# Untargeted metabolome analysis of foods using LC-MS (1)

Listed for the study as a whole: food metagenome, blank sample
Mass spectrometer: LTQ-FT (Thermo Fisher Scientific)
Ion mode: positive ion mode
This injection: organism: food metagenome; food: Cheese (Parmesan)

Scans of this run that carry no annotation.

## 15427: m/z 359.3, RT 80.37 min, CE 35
<mzs>135.2 148.0 249.0 251.2 265.4 285.2 304.2 310.4 313.2 315.1 323.3 341.3 349.9</mzs>
<intensities>2 3 3 18 13 3 2 2 5 3 6 100 3</intensities>

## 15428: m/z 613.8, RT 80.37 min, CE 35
<mzs>327.1 359.5 371.5 441.6 478.4 535.6 558.4 564.6 567.0 577.5 582.5 595.8 596.4</mzs>
<intensities>39 23 10 21 7 15 10 6 21 11 8 100 15</intensities>

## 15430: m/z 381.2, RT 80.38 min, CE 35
<mzs>193.2 214.8 237.3 245.3 249.1 261.4 267.3 282.0 283.3 287.4 294.6 305.1 319.6 321.4 323.2 326.6 337.2 348.5 351.3 362.4 363.4 365.1</mzs>
<intensities>2 5 4 3 5 3 2 4 2 2 3 7 3 5 4 2 5 19 4 3 100 2</intensities>

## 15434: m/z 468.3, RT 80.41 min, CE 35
<mzs>184.1 185.0 355.0 450.5 451.5</mzs>
<intensities>16 5 3 42 100</intensities>

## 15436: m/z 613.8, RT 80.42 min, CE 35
<mzs>221.1 253.3 269.2 274.2 298.3 307.4 325.2 351.3 355.1 373.3 384.1 406.4 409.7 425.2 441.6 508.2 509.7 540.2 587.4 595.5 596.3 596.9</mzs>
<intensities>23 28 25 27 24 26 50 69 23 31 27 36 25 20 19 22 78 20 29 35 100 43</intensities>

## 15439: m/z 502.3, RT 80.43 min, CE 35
<mzs>288.4 361.3 362.3 442.5 484.7 485.4</mzs>
<intensities>2 10 42 7 15 100</intensities>

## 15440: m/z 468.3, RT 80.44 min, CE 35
<mzs>182.3 183.9 304.3 385.4 450.6 451.5</mzs>
<intensities>3 12 3 4 24 100</intensities>

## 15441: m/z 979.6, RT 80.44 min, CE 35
<mzs>402.0 460.3 477.3 478.1 484.3 500.5 502.3 566.4 746.0 766.4 845.1 853.6 887.5 894.3 961.1</mzs>
<intensities>35 76 11 28 17 33 100 16 35 25 20 85 18 44 53</intensities>

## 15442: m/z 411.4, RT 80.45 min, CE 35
<mzs>245.0 255.3 257.3 348.3 365.2 366.0 393.4 394.4 402.8</mzs>
<intensities>2 3 10 100 11 4 57 2 2</intensities>

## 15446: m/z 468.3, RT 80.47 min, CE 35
<mzs>184.0 185.0 450.4 451.5</mzs>
<intensities>15 3 22 100</intensities>

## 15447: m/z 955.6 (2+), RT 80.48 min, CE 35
<mzs>478.3 622.8 683.0 819.0 819.6 864.0 887.1 922.9 1027.7 1112.3 1207.8 1516.2 1637.1 1638.0 1859.3 1875.5 1879.5 1888.8 1891.3 1896.6 1898.1 1907.2</mzs>
<intensities>38 29 44 54 30 22 25 21 28 17 25 24 23 18 28 26 48 20 27 14 100 29</intensities>

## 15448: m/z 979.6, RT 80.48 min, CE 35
<mzs>337.3 361.3 411.2 478.2 495.5 502.4 567.4 642.3 680.2 693.2 705.4 827.4 918.4 921.0 943.7 961.6 965.6</mzs>
<intensities>14 13 38 100 14 89 14 31 10 52 79 16 30 64 16 24 52</intensities>

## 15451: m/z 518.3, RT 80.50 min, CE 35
<mzs>184.0 500.4</mzs>
<intensities>15 100</intensities>

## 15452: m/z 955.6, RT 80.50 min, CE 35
<mzs>337.5 412.2 478.2 622.3 626.7 627.7 664.9 674.1 683.2 744.4 779.9 801.1 807.3 808.8 810.6 819.0 825.6 841.1 893.8 907.9 935.5 937.8</mzs>
<intensities>11 13 98 18 16 10 11 14 32 14 10 14 9 18 27 100 10 9 9 11 11 10</intensities>

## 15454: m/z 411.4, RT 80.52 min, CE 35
<mzs>129.0 147.2 348.2 365.4 375.3 393.3</mzs>
<intensities>2 2 100 10 3 23</intensities>

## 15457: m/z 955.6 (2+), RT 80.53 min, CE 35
<mzs>477.8 478.4 745.3 802.0 819.3 922.1 937.0 1207.7 1243.9 1364.6 1365.7 1480.3 1515.8 1637.0 1836.7 1854.4 1873.8 1885.4 1892.4 1901.0 1903.3 1905.5</mzs>
<intensities>23 38 16 16 100 44 46 19 36 30 24 34 40 33 19 71 29 26 27 21 17 62</intensities>

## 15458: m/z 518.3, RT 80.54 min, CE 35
<mzs>183.9 388.4 500.4 501.1</mzs>
<intensities>20 2 100 4</intensities>

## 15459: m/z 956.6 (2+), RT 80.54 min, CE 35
<mzs>478.3 479.3 605.1 613.9 622.9 683.6 744.5 810.8 812.0 819.8 931.5 938.1 1083.7 1209.6 1285.7 1396.7 1638.8 1825.2 1874.0 1881.0 1893.3 1911.5</mzs>
<intensities>53 32 26 18 21 54 24 44 18 100 26 21 27 19 27 21 30 26 28 24 18 21</intensities>

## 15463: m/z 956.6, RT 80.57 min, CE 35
<mzs>329.4 394.2 431.2 436.3 478.2 479.3 623.3 624.2 627.3 628.7 654.4 683.8 759.5 763.1 793.7 802.9 813.2 815.8 819.6 820.3 922.8 938.2</mzs>
<intensities>12 12 10 13 52 41 16 15 14 24 13 31 18 10 15 10 15 18 100 30 15 46</intensities>

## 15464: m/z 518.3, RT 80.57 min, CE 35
<mzs>184.0 500.4</mzs>
<intensities>20 100</intensities>

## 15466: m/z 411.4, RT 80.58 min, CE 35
<mzs>130.2 147.0 257.5 271.3 291.9 323.0 327.1 348.1 348.7 365.4 366.5 376.4</mzs>
<intensities>5 7 6 5 11 6 7 100 12 5 13 7</intensities>

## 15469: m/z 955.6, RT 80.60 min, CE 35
<mzs>431.1 478.2 479.3 483.4 588.9 597.0 605.0 623.4 666.2 674.7 680.8 683.4 745.6 759.3 771.1 801.3 819.6 820.3 873.7 883.9 928.7 938.0</mzs>
<intensities>26 100 38 21 19 31 21 41 20 66 36 48 29 17 29 40 23 18 16 16 43 37</intensities>

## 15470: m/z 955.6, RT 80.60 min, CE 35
<mzs>368.2 436.2 478.2 479.7 480.4 611.4 629.5 694.8 708.1 719.2 767.5 795.5 812.1 820.4 821.2 896.4 897.1</mzs>
<intensities>15 10 73 100 42 20 16 26 32 5 13 7 11 74 73 12 10</intensities>

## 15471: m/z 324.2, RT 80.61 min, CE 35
<mzs>212.1 268.2</mzs>
<intensities>3 100</intensities>

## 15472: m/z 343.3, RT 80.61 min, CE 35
<mzs>296.4 297.3 307.3 325.2</mzs>
<intensities>7 6 5 100</intensities>

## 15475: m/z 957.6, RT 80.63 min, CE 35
<mzs>338.5 339.5 463.2 478.3 479.3 480.2 615.5 620.3 642.3 667.4 757.8 775.6 785.7 793.5 795.9 802.2 820.7 882.5 923.6 939.0 944.6 949.3</mzs>
<intensities>15 13 13 51 100 15 15 24 13 19 15 14 30 13 26 17 19 19 27 23 25 21</intensities>

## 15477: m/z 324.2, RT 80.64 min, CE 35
<mzs>212.2 268.1 306.3</mzs>
<intensities>2 100 3</intensities>

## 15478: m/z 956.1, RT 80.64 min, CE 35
<mzs>337.3 460.3 478.3 622.8 682.9 683.6 819.3 935.7 937.8</mzs>
<intensities>9 12 100 2 2 2 18 2 3</intensities>

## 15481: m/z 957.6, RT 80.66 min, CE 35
<mzs>323.3 338.2 414.0 478.6 479.3 480.2 583.7 606.0 659.2 675.2 684.9 750.2 757.1 760.5 795.1 801.3 803.2 819.5 820.8 883.8 938.7 940.1</mzs>
<intensities>20 14 10 75 74 42 11 18 16 36 43 14 19 20 20 11 20 15 100 50 56 25</intensities>

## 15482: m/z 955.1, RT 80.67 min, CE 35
<mzs>307.2 531.6 608.3 654.5 673.9 683.1 684.2 710.1 735.5 789.3 801.3 810.2 814.2 818.9 819.5 885.9 900.3 907.7 919.2 935.5 936.7 940.4</mzs>
<intensities>8 11 8 8 10 38 8 11 21 10 12 18 7 100 13 8 9 17 19 8 27 17</intensities>
